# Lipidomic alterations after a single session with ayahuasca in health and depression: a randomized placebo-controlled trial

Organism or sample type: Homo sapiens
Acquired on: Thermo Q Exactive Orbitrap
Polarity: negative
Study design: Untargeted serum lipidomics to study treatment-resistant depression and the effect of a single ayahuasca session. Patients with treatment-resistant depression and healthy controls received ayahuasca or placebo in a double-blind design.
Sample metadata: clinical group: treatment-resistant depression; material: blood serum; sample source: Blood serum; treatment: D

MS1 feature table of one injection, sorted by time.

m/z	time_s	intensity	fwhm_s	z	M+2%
461.240	412	7.5e4	10	-	-
569.222	412	7.1e4	10	-	-
122.025	412	6.6e4	24	-	-
591.281	412	5.6e4	11	-	-
249.150	413	9.1e4	18	-	-
412.874	413	9.0e4	19	-	-
116.080	413	7.9e4	29	-	-
369.301	413	7.4e4	16	-	-
327.254	413	7.1e4	17	-	-
189.980	413	7.1e4	8	-	-
269.013	413	1.1e5	13	-	-
139.023	413	7.8e4	13	-	-
172.106	413	6.3e4	30	-	-
280.236	413	6.3e4	10	-	-
163.076	413	6.0e4	24	-	-
257.239	413	5.7e4	13	-	-
229.144	414	7.6e4	27	-	-
331.176	415	6.9e4	7	-	-
259.155	415	6.9e4	18	-	-
216.916	416	1.1e5	3	-	-
217.086	416	1.0e5	7	-	-
356.977	416	9.4e4	22	-	-
412.950	416	8.1e4	37	-	-
245.103	416	7.7e4	18	-	-
290.169	416	7.1e4	13	-	-
225.113	416	6.9e4	30	-	-
294.179	416	6.2e4	4	-	-
217.013	416	2.5e5	13	-	-
271.192	416	8.6e4	8	-	-
435.861	416	7.9e4	9	-	-
111.020	416	7.6e4	30	-	-
451.875	416	6.3e4	22	-	-
465.335	417	1.1e5	5	-	-
194.940	417	6.2e4	5	-	-
396.146	418	6.2e4	16	-	-
146.960	419	1.4e5	25	-	-
251.148	419	9.6e4	55	-	-
157.994	419	6.3e4	13	-	-
141.056	419	6.1e4	16	-	-
141.011	419	2.4e5	16	-	-
216.919	419	1.2e5	16	-	-
140.972	419	1.2e5	25	-	-
490.873	419	8.5e4	4	-	-
311.296	419	7.2e4	23	-	-
406.936	419	7.0e4	16	-	-
285.207	420	8.5e4	9	-	-
219.999	420	6.6e4	18	-	-
469.311	420	6.0e4	13	-	-
218.963	421	7.8e4	52	-	-
333.155	421	5.9e4	16	-	-
282.252	421	5.7e4	7	-	-
554.346	422	2.3e5	10	1	-
508.357	422	7.5e4	30	-	-
550.840	422	6.9e4	5	-	-
298.157	422	6.5e4	29	-	-
216.915	422	7.3e4	5	-	-
217.089	423	1.2e5	16	-	-
213.113	423	7.2e4	33	-	-
216.989	424	1.3e5	4	-	-
125.043	424	8.2e4	17	-	-
255.961	424	7.9e4	35	-	-
227.092	424	7.5e4	13	-	-
336.952	424	7.4e4	69	-	-
316.925	424	6.9e4	24	-	-
131.061	425	8.6e4	23	-	-
543.230	425	8.1e4	23	-	-
375.166	425	7.0e4	20	-	-
215.165	425	6.6e4	4	-	-
838.560	425	6.0e4	8	-	-
418.913	425	7.4e4	21	-	-
188.972	425	7.3e4	13	-	-
301.129	425	6.5e4	7	-	-
189.007	425	6.5e4	9	-	-
161.045	426	7.9e4	32	-	-
457.998	426	7.6e4	15	-	-
139.023	426	7.6e4	13	-	-
113.024	426	7.4e4	13	-	-
182.989	426	6.5e4	13	-	-
157.994	426	5.6e4	8	-	-
357.192	427	8.8e4	45	-	-
424.856	427	8.2e4	13	-	-
217.108	427	7.0e4	33	-	-
510.329	427	6.5e4	7	-	-
234.929	427	6.4e4	35	-	-
305.161	427	5.9e4	8	-	-
217.017	428	1.2e5	12	-	-
465.352	428	7.6e4	11	-	-
184.098	428	6.9e4	10	-	-
189.980	428	6.2e4	7	-	-
539.346	428	5.7e4	14	-	-
289.129	428	5.6e4	14	-	-
497.315	428	6.7e4	6	-	-
389.182	428	6.2e4	20	-	-
257.103	429	1.0e5	44	-	-
157.050	429	8.8e4	56	-	-
206.980	429	6.0e4	3	-	-
465.575	429	5.7e4	14	-	-
217.014	430	2.2e5	4	-	-
465.280	430	1.3e5	7	-	-
465.335	430	1.1e5	16	-	-
214.190	430	5.7e4	7	-	-
146.960	430	1.3e5	16	-	-
361.187	430	8.6e4	9	-	-
319.034	430	8.1e4	6	-	-
301.078	430	6.6e4	6	-	-
361.012	431	9.7e4	24	-	-
118.041	431	9.0e4	95	-	-
261.134	431	7.6e4	18	-	-
146.974	431	7.2e4	4	-	-
157.036	431	7.0e4	8	-	-
290.906	431	7.0e4	15	-	-
508.813	431	6.6e4	29	-	-
141.024	432	2.3e5	7	-	-
142.910	432	7.7e4	38	-	-
371.171	432	6.1e4	8	-	-
369.301	433	8.4e4	22	-	-
475.254	433	7.2e4	14	-	-
183.033	433	6.8e4	8	-	-
280.236	433	6.8e4	6	-	-
122.025	433	5.8e4	6	-	-
140.986	433	9.3e4	85	-	-
225.149	433	7.2e4	41	-	-
127.997	433	6.6e4	33	-	-
136.017	434	6.1e4	14	-	-
217.014	435	2.3e5	5	-	-
141.022	435	2.1e5	38	-	-
445.243	435	6.4e4	6	-	-
290.169	435	5.9e4	13	-	-
141.011	436	2.3e5	13	-	-
407.265	436	1.0e5	29	-	-
403.197	436	6.5e4	12	-	-
286.951	436	6.3e4	22	-	-
344.999	436	6.2e4	14	-	-
206.980	436	6.1e4	6	-	-
512.838	436	6.6e4	15	-	-
186.114	437	1.1e5	27	-	-
165.056	437	7.3e4	5	-	-
157.994	437	6.5e4	10	-	-
217.013	438	2.0e5	7	-	-
433.955	438	1.0e5	19	-	-
147.970	438	8.4e4	7	-	-
253.144	438	7.7e4	31	-	-
175.097	438	7.0e4	12	-	-
549.259	438	6.2e4	5	-	-
465.038	438	5.9e4	10	-	-
140.972	439	1.2e5	23	-	-
229.144	439	9.1e4	4	-	-
111.020	439	8.7e4	9	-	-
282.252	439	6.7e4	5	-	-
433.208	439	6.5e4	7	-	-
448.846	439	6.9e4	10	-	-
169.017	439	6.2e4	27	-	-
141.012	440	1.5e5	4	-	-
146.960	440	1.2e5	14	-	-
274.962	440	7.8e4	23	-	-
301.077	440	6.9e4	7	-	-
316.925	440	6.8e4	9	-	-
347.171	440	6.4e4	10	-	-
568.226	440	6.2e4	11	-	-
459.261	440	6.0e4	7	-	-
543.229	440	5.9e4	10	-	-
259.119	441	8.3e4	28	-	-
183.005	441	8.2e4	53	-	-
405.213	441	5.7e4	11	-	-
217.014	442	2.3e5	10	-	-
327.254	442	7.9e4	24	-	-
194.940	442	6.6e4	7	-	-
331.176	442	5.9e4	12	-	-
216.985	442	5.9e4	6	-	-
141.022	443	2.4e5	44	-	-
195.086	443	8.6e4	9	-	-
614.984	443	7.9e4	24	-	-
522.239	443	7.5e4	28	-	-
287.045	443	6.3e4	14	-	-
237.950	444	7.6e4	41	-	-
223.134	444	6.0e4	6	-	-
492.246	445	8.1e4	27	-	-
141.011	445	2.4e5	18	-	-
217.088	445	1.1e5	27	-	-
194.928	445	8.7e4	64	-	-
171.066	445	8.0e4	53	-	-
299.186	445	7.5e4	10	-	-
203.093	445	7.0e4	5	-	-
391.316	445	6.5e4	11	-	-
407.282	445	6.4e4	9	-	-
226.145	445	6.1e4	6	-	-
122.025	446	7.9e4	19	-	-
161.046	446	7.4e4	16	-	-
146.960	447	1.2e5	10	-	-
141.063	447	1.0e5	12	-	-
227.092	447	8.9e4	26	-	-
318.037	447	8.6e4	17	-	-
479.323	447	6.5e4	32	-	-
131.061	447	6.5e4	11	-	-
393.278	448	1.6e5	7	-	-
139.076	448	6.8e4	4	-	-
197.020	448	6.2e4	6	-	-
301.129	448	6.2e4	9	-	-
234.976	449	8.9e4	33	-	-
361.012	449	8.4e4	13	-	-
253.144	449	6.9e4	7	-	-
280.236	449	6.5e4	11	-	-
157.035	449	6.1e4	12	-	-
217.086	450	1.1e5	6	-	-
424.856	450	7.9e4	12	-	-
157.994	450	6.8e4	11	-	-
219.999	450	7.9e4	15	-	-
147.970	450	7.3e4	4	-	-
249.150	450	6.7e4	44	-	-
188.972	450	6.6e4	10	-	-
320.997	451	8.9e4	4	-	-
300.262	451	7.5e4	5	-	-
303.145	451	6.6e4	7	-	-
487.290	451	6.3e4	15	-	-
245.103	451	6.1e4	28	-	-
465.039	451	6.1e4	4	-	-
513.303	452	1.1e5	4	-	-
116.080	452	9.9e4	33	-	-
415.234	452	7.7e4	56	-	-
532.982	452	6.5e4	12	-	-
286.951	452	6.5e4	8	-	-
375.293	452	6.2e4	7	-	-
282.252	453	7.3e4	9	-	-
352.949	453	6.4e4	7	-	-
403.233	453	5.8e4	4	-	-
131.035	453	8.4e4	8	-	-
457.998	453	7.1e4	13	-	-
300.912	453	5.8e4	4	-	-
378.059	453	5.6e4	4	-	-
145.087	454	1.0e5	24	-	-
255.124	454	8.8e4	46	-	-
331.176	454	6.0e4	17	-	-
215.165	454	5.6e4	8	-	-
146.960	455	1.3e5	33	-	-
113.024	455	6.4e4	5	-	-
445.243	455	5.8e4	10	-	-
625.237	455	5.7e4	12	-	-
140.986	456	8.0e4	22	-	-
230.934	456	6.0e4	8	-	-
257.240	457	7.9e4	27	-	-
197.118	457	7.4e4	19	-	-
123.056	457	7.1e4	7	-	-
301.129	457	7.0e4	16	-	-
256.958	457	6.0e4	9	-	-
253.144	458	6.6e4	9	-	-
317.197	458	5.7e4	12	-	-
371.170	459	8.7e4	6	-	-
396.983	459	7.8e4	13	-	-
216.989	459	1.1e5	23	-	-
364.928	459	1.0e5	25	-	-
111.020	459	7.8e4	24	-	-
332.884	459	7.5e4	4	-	-
131.061	459	7.2e4	6	-	-
405.213	459	5.9e4	13	-	-
270.252	460	7.0e4	9	-	-
419.229	460	5.9e4	6	-	-
141.011	461	2.3e5	27	-	-
216.920	461	9.0e4	10	-	-
142.910	461	8.0e4	28	-	-
217.014	462	2.1e5	10	-	-
442.866	462	8.3e4	26	-	-
230.028	462	7.3e4	52	-	-
314.873	462	7.0e4	14	-	-
156.951	462	6.7e4	11	-	-
141.062	462	1.1e5	17	-	-
146.961	462	1.1e5	13	-	-
171.020	462	1.1e5	46	-	-
237.951	462	6.3e4	15	-	-
183.005	463	6.5e4	11	-	-
271.191	463	6.4e4	7	-	-
350.850	463	6.2e4	5	-	-
389.182	464	8.7e4	12	-	-
396.146	464	8.1e4	34	-	-
325.311	464	6.8e4	8	-	-
196.994	464	1.7e5	36	-	-
569.222	464	9.0e4	49	-	-
175.097	464	8.6e4	11	-	-
352.949	464	8.5e4	27	-	-
424.857	464	6.9e4	6	-	-
211.931	464	6.8e4	7	-	-
490.873	464	6.8e4	10	-	-
256.958	464	6.7e4	6	-	-
465.574	464	6.5e4	22	-	-
412.874	464	5.9e4	30	-	-
161.046	464	5.7e4	4	-	-
303.145	465	8.3e4	10	-	-
127.076	465	8.1e4	13	-	-
372.865	465	8.0e4	19	-	-
393.171	465	7.9e4	8	-	-
410.163	465	7.7e4	13	-	-
231.087	465	7.0e4	47	-	-
255.961	466	8.9e4	18	-	-
319.034	466	8.5e4	10	-	-
157.994	466	7.4e4	6	-	-
218.963	466	7.0e4	6	-	-
131.035	466	6.6e4	10	-	-
172.106	467	7.2e4	19	-	-
572.805	467	1.0e5	22	-	-
169.123	467	6.8e4	5	-	-
186.158	467	5.9e4	9	-	-
259.119	468	9.3e4	10	-	-
327.145	468	7.8e4	10	-	-
213.015	468	7.7e4	11	-	-
315.181	468	6.0e4	12	-	-
283.192	469	1.1e5	28	-	-
142.012	469	1.0e5	78	-	-
378.058	469	5.9e4	7	-	-
173.045	470	8.3e4	47	-	-
364.928	470	6.7e4	8	-	-
234.929	470	6.7e4	41	-	-
371.207	470	5.8e4	4	-	-
459.261	470	5.7e4	19	-	-
131.061	470	7.1e4	9	-	-
122.025	470	7.0e4	8	-	-
203.983	470	6.7e4	13	-	-
512.838	471	9.3e4	28	-	-
356.977	471	7.9e4	36	-	-
413.220	471	6.1e4	5	-	-
116.080	472	8.1e4	3	-	-
375.166	472	7.7e4	24	-	-
301.166	473	7.8e4	4	-	-
313.239	473	7.5e4	14	-	-
417.250	473	7.4e4	10	-	-
129.019	473	1.1e5	28	-	-
431.228	473	1.0e5	19	-	-
408.869	473	8.9e4	4	-	-
227.093	473	8.8e4	5	-	-
197.118	473	7.7e4	3	-	-
116.929	473	7.7e4	6	-	-
435.861	473	7.5e4	17	-	-
375.203	473	7.3e4	21	-	-
291.008	473	5.6e4	9	-	-
396.877	474	1.1e5	7	-	-
259.155	474	9.0e4	24	-	-
249.150	474	7.9e4	8	-	-
303.145	474	6.0e4	5	-	-
171.066	475	7.6e4	16	-	-
113.024	475	7.6e4	7	-	-
175.098	475	5.6e4	6	-	-
259.119	476	1.1e5	9	-	-
548.313	476	7.9e4	9	-	-
494.827	476	6.6e4	7	-	-
140.973	476	1.1e5	9	-	-
376.891	476	9.9e4	9	-	-
285.207	476	9.8e4	34	-	-
153.092	476	8.2e4	7	-	-
141.011	477	2.6e5	10	-	-
298.156	477	1.0e5	38	-	-
257.103	478	1.1e5	39	-	-
165.041	478	8.4e4	39	-	-
116.928	478	7.4e4	4	-	-
213.077	478	6.3e4	4	-	-
248.080	479	1.3e5	7	-	-
141.063	479	1.1e5	10	-	-
397.332	479	1.0e5	10	-	-
345.155	479	9.2e4	13	-	-
479.287	479	8.8e4	9	-	-
193.087	479	8.3e4	7	-	-
111.020	479	6.6e4	5	-	-
217.014	479	1.8e5	9	-	-
315.145	479	1.3e5	32	-	-
229.144	479	8.9e4	33	-	-
223.028	479	8.4e4	7	-	-
301.129	479	8.0e4	9	-	-
141.023	480	2.4e5	24	-	-
341.196	480	1.0e5	7	-	-
182.989	480	9.9e4	15	-	-
186.113	480	8.9e4	5	-	-
410.163	480	7.2e4	5	-	-
407.186	480	7.2e4	7	-	-
221.999	480	6.9e4	6	-	-
239.129	481	1.5e5	9	-	-
775.613	481	1.4e5	5	-	-
465.568	481	1.2e5	13	-	-
778.587	482	2.0e5	6	-	-
387.276	482	1.2e5	7	-	-
168.030	482	1.0e5	30	-	-
478.933	482	9.4e4	6	-	-
337.205	482	9.0e4	4	-	-
313.238	482	8.6e4	9	-	-
253.217	482	2.5e5	37	-	-
387.203	482	1.2e5	29	-	-
568.226	482	1.1e5	27	-	-
149.061	482	1.1e5	8	-	-
280.236	482	1.1e5	21	-	-
332.884	482	1.0e5	21	-	-
112.002	483	1.6e5	14	-	-
569.223	483	1.2e5	26	-	-
113.061	483	1.2e5	15	-	-
249.150	483	1.1e5	4	-	-
229.045	483	1.0e5	28	-	-
287.045	483	8.1e4	17	-	-
490.872	483	7.9e4	13	-	-
269.176	483	6.8e4	8	-	-
659.550	484	3.5e5	17	-	-
275.026	484	1.3e5	16	-	-
661.550	484	1.1e5	19	-	-
264.946	484	8.9e4	5	-	-
171.066	484	7.9e4	7	-	-
216.994	484	1.9e5	8	-	-
